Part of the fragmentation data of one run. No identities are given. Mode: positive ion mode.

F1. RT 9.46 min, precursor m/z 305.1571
-----
pico 305.1561 intens. 999
pico 303.1591 intens. 92
pico 286.2113 intens. 197
pico 280.9982 intens. 140
pico 265.1607 intens. 136
pico 260.8980 intens. 92
pico 259.1795 intens. 117
pico 251.1197 intens. 146
pico 246.2381 intens. 133
pico 239.8563 intens. 108
pico 226.7389 intens. 89
pico 224.0971 intens. 149
pico 207.1014 intens. 120
pico 191.1192 intens. 108
pico 190.0378 intens. 171
pico 189.8186 intens. 120
pico 184.8903 intens. 155
pico 165.2089 intens. 16
pico 162.0224 intens. 70
pico 153.0743 intens. 101
pico 139.0012 intens. 98
pico 137.9601 intens. 16
pico 113.1314 intens. 114
pico 92.0544 intens. 111
pico 90.9722 intens. 95
-----

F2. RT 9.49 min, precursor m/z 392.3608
-----
pico 392.3616 intens. 999
pico 390.2595 intens. 360
pico 390.2281 intens. 440
pico 375.3309 intens. 216
pico 373.3268 intens. 264
pico 351.3043 intens. 431
pico 350.3695 intens. 352
pico 349.3527 intens. 312
pico 348.3220 intens. 304
pico 347.1616 intens. 304
pico 346.7801 intens. 264
pico 338.1598 intens. 344
pico 333.1477 intens. 320
pico 331.8680 intens. 448
pico 323.2646 intens. 296
pico 322.2965 intens. 456
pico 322.2394 intens. 360
pico 309.9846 intens. 264
pico 293.1583 intens. 272
pico 279.1583 intens. 224
pico 265.2708 intens. 503
pico 264.0126 intens. 240
pico 262.2453 intens. 240
pico 260.8916 intens. 296
pico 234.2120 intens. 416
pico 224.0703 intens. 392
pico 223.2200 intens. 288
pico 209.2155 intens. 360
pico 184.8822 intens. 328
pico 167.0308 intens. 312
pico 158.9631 intens. 384
pico 139.1466 intens. 352
pico 99.0855 intens. 264
pico 90.9798 intens. 368
-----

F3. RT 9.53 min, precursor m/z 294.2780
-----
pico 294.2777 intens. 896
pico 278.2919 intens. 238
pico 265.1445 intens. 286
pico 259.2340 intens. 73
pico 257.0427 intens. 177
pico 254.1502 intens. 213
pico 254.0963 intens. 305
pico 252.2647 intens. 177
pico 237.1115 intens. 353
pico 227.9583 intens. 286
pico 226.9499 intens. 999
pico 226.0568 intens. 329
pico 225.0774 intens. 347
pico 210.1021 intens. 250
pico 207.1701 intens. 353
pico 205.8444 intens. 30
pico 197.8706 intens. 146
pico 187.0893 intens. 61
pico 183.0781 intens. 195
pico 180.1416 intens. 384
pico 163.1429 intens. 268
pico 159.1226 intens. 225
pico 158.9645 intens. 414
pico 152.0429 intens. 311
pico 150.1952 intens. 30
pico 149.0546 intens. 268
pico 135.1142 intens. 268
pico 134.0233 intens. 30
pico 109.1034 intens. 305
pico 97.0966 intens. 116
pico 91.0556 intens. 335
pico 90.9762 intens. 597
-----

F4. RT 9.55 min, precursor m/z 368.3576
-----
pico 366.3110 intens. 338
pico 366.2730 intens. 282
pico 351.3117 intens. 267
pico 327.2014 intens. 289
pico 325.3555 intens. 275
pico 322.7965 intens. 246
pico 321.2580 intens. 310
pico 320.8669 intens. 373
pico 320.1372 intens. 246
pico 305.0097 intens. 289
pico 302.2382 intens. 275
pico 301.8961 intens. 296
pico 301.2160 intens. 239
pico 280.1890 intens. 275
pico 279.1948 intens. 246
pico 255.2481 intens. 415
pico 254.1058 intens. 359
pico 252.8726 intens. 303
pico 244.8425 intens. 267
pico 242.1496 intens. 296
pico 234.9306 intens. 331
pico 232.8933 intens. 282
pico 230.1465 intens. 253
pico 224.1061 intens. 275
pico 212.2459 intens. 289
pico 197.0827 intens. 401
pico 197.0633 intens. 338
pico 190.9049 intens. 514
pico 184.8874 intens. 999
pico 167.1902 intens. 471
pico 155.0460 intens. 303
pico 154.1610 intens. 275
pico 151.1518 intens. 408
pico 135.1096 intens. 289
pico 113.0743 intens. 619
pico 111.1167 intens. 289
-----

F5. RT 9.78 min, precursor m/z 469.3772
-----
pico 469.3770 intens. 999
pico 467.3986 intens. 139
pico 467.3586 intens. 145
pico 466.5386 intens. 32
pico 466.4828 intens. 51
pico 465.4699 intens. 51
pico 464.0854 intens. 28
pico 461.2758 intens. 64
pico 452.6737 intens. 34
pico 449.3466 intens. 58
pico 413.2832 intens. 71
pico 379.3863 intens. 77
pico 375.6546 intens. 58
pico 371.1865 intens. 66
pico 362.3871 intens. 90
pico 334.8374 intens. 100
pico 297.2918 intens. 64
pico 287.1813 intens. 209
pico 285.1596 intens. 85
pico 264.1710 intens. 70
pico 253.8778 intens. 45
pico 249.0321 intens. 68
pico 242.0971 intens. 83
pico 241.2255 intens. 79
pico 226.9456 intens. 70
pico 216.9349 intens. 87
pico 216.1187 intens. 49
pico 213.0752 intens. 73
pico 194.0882 intens. 71
pico 147.8797 intens. 103
pico 131.0843 intens. 49
pico 128.1530 intens. 90
pico 104.9691 intens. 96
pico 97.1006 intens. 79
-----

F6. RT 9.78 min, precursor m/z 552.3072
-----
pico 550.6212 intens. 77
pico 550.5732 intens. 50
pico 550.4706 intens. 52
pico 549.9250 intens. 65
pico 549.3144 intens. 48
pico 531.9380 intens. 73
pico 529.2929 intens. 94
pico 514.2953 intens. 66
pico 513.4120 intens. 51
pico 513.2767 intens. 78
pico 511.2812 intens. 366
pico 511.1260 intens. 54
pico 487.2517 intens. 54
pico 438.3101 intens. 50
pico 411.3575 intens. 62
pico 405.1991 intens. 54
pico 354.8946 intens. 51
pico 332.1869 intens. 69
pico 312.3766 intens. 54
pico 293.2265 intens. 62
pico 250.1126 intens. 51
pico 225.8835 intens. 66
pico 225.1550 intens. 49
pico 219.1779 intens. 46
pico 214.2056 intens. 88
pico 206.1241 intens. 66
pico 166.0969 intens. 46
pico 164.9203 intens. 48
pico 157.1226 intens. 57
pico 152.1459 intens. 50
pico 144.9256 intens. 48
pico 144.8322 intens. 46
pico 143.9364 intens. 59
pico 142.9655 intens. 88
pico 142.9377 intens. 999
pico 112.9496 intens. 49
-----

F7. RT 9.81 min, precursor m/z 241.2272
-----
pico 241.2291 intens. 999
pico 219.0132 intens. 110
pico 214.8521 intens. 48
pico 198.2241 intens. 69
pico 184.0883 intens. 117
pico 171.9409 intens. 13
pico 149.9882 intens. 13
-----

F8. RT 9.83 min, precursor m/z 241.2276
-----
pico 241.2277 intens. 999
pico 219.0043 intens. 93
pico 202.1105 intens. 111
pico 199.1227 intens. 105
pico 198.2232 intens. 228
pico 184.8904 intens. 111
pico 181.1383 intens. 96
pico 175.0309 intens. 96
pico 172.0973 intens. 150
pico 158.0836 intens. 99
pico 129.0983 intens. 168
pico 107.0263 intens. 45
pico 106.9548 intens. 285
pico 98.0610 intens. 111
pico 83.0893 intens. 150
-----

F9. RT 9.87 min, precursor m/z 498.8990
-----
pico 496.4361 intens. 170
pico 496.3785 intens. 175
pico 490.6765 intens. 161
pico 485.9317 intens. 256
pico 469.3212 intens. 180
pico 455.3596 intens. 246
pico 434.3358 intens. 208
pico 405.7477 intens. 232
pico 374.3149 intens. 175
pico 372.1524 intens. 256
pico 362.9319 intens. 445
pico 350.3064 intens. 161
pico 337.8638 intens. 208
pico 323.2289 intens. 199
pico 315.1341 intens. 294
pico 313.8437 intens. 327
pico 280.1758 intens. 204
pico 270.2549 intens. 213
pico 252.8714 intens. 180
pico 251.7692 intens. 227
pico 249.1420 intens. 199
pico 246.0573 intens. 213
pico 242.9268 intens. 256
pico 228.1873 intens. 194
pico 226.9542 intens. 999
pico 224.0704 intens. 180
pico 219.1839 intens. 298
pico 218.1225 intens. 204
pico 184.8904 intens. 232
pico 172.0895 intens. 199
pico 161.0269 intens. 208
pico 158.9648 intens. 540
pico 152.0993 intens. 275
pico 136.0728 intens. 185
pico 112.0281 intens. 322
pico 90.9768 intens. 540
-----

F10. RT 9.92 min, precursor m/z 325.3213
-----
pico 325.3205 intens. 999
pico 323.3058 intens. 128
pico 308.3069 intens. 63
pico 308.2824 intens. 69
pico 283.2793 intens. 57
pico 282.3159 intens. 147
pico 282.2729 intens. 85
pico 269.0926 intens. 63
pico 266.1524 intens. 62
pico 252.1606 intens. 82
pico 231.0040 intens. 49
pico 216.9291 intens. 73
pico 191.0231 intens. 60
pico 187.0975 intens. 57
pico 184.2071 intens. 58
pico 183.2154 intens. 92
pico 183.0540 intens. 43
pico 171.1571 intens. 71
pico 165.1655 intens. 60
pico 139.1443 intens. 68
pico 127.0861 intens. 55
pico 125.1347 intens. 62
pico 104.0099 intens. 65
pico 90.9766 intens. 103
pico 85.0986 intens. 66
-----

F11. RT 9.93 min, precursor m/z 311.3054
-----
pico 311.3058 intens. 999
pico 309.2991 intens. 138
pico 296.1583 intens. 142
pico 294.2775 intens. 132
pico 278.1693 intens. 132
pico 276.1041 intens. 78
pico 271.1676 intens. 135
pico 269.9707 intens. 67
pico 267.2661 intens. 149
pico 255.1497 intens. 101
pico 247.1345 intens. 91
pico 243.9350 intens. 169
pico 230.1436 intens. 230
pico 225.1163 intens. 155
pico 213.1971 intens. 128
pico 212.1041 intens. 186
pico 202.9481 intens. 175
pico 161.0975 intens. 152
pico 160.9512 intens. 149
pico 111.1167 intens. 155
pico 108.0014 intens. 91
pico 107.9655 intens. 142
pico 106.9514 intens. 179
pico 90.9760 intens. 165
-----

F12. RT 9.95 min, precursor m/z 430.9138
-----
pico 429.3164 intens. 118
pico 429.2708 intens. 84
pico 429.1967 intens. 122
pico 428.9701 intens. 40
pico 428.2992 intens. 84
pico 415.2540 intens. 44
pico 388.1142 intens. 74
pico 384.3009 intens. 40
pico 377.2208 intens. 118
pico 372.1601 intens. 36
pico 363.9406 intens. 122
pico 362.9284 intens. 181
pico 346.3362 intens. 53
pico 331.2816 intens. 48
pico 313.1784 intens. 135
pico 309.1418 intens. 78
pico 297.3056 intens. 103
pico 296.0112 intens. 128
pico 294.9378 intens. 114
pico 274.1090 intens. 99
pico 247.1126 intens. 40
pico 228.9929 intens. 44
pico 227.9524 intens. 149
pico 227.0834 intens. 48
pico 226.9525 intens. 999
pico 223.1132 intens. 126
pico 210.1138 intens. 95
pico 195.0894 intens. 99
pico 167.1825 intens. 42
pico 165.1144 intens. 118
pico 163.1074 intens. 143
pico 161.0143 intens. 118
pico 158.9638 intens. 909
pico 90.9743 intens. 145
-----

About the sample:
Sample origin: Homo sapiens
Acquired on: maXis
Preparation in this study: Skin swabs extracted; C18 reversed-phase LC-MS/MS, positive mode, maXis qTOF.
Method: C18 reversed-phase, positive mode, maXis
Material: skin swab
Title: Skin of the Hadza - C18-LC-MS/MS Positive Polarity
Tags: food, honey, plants, environment
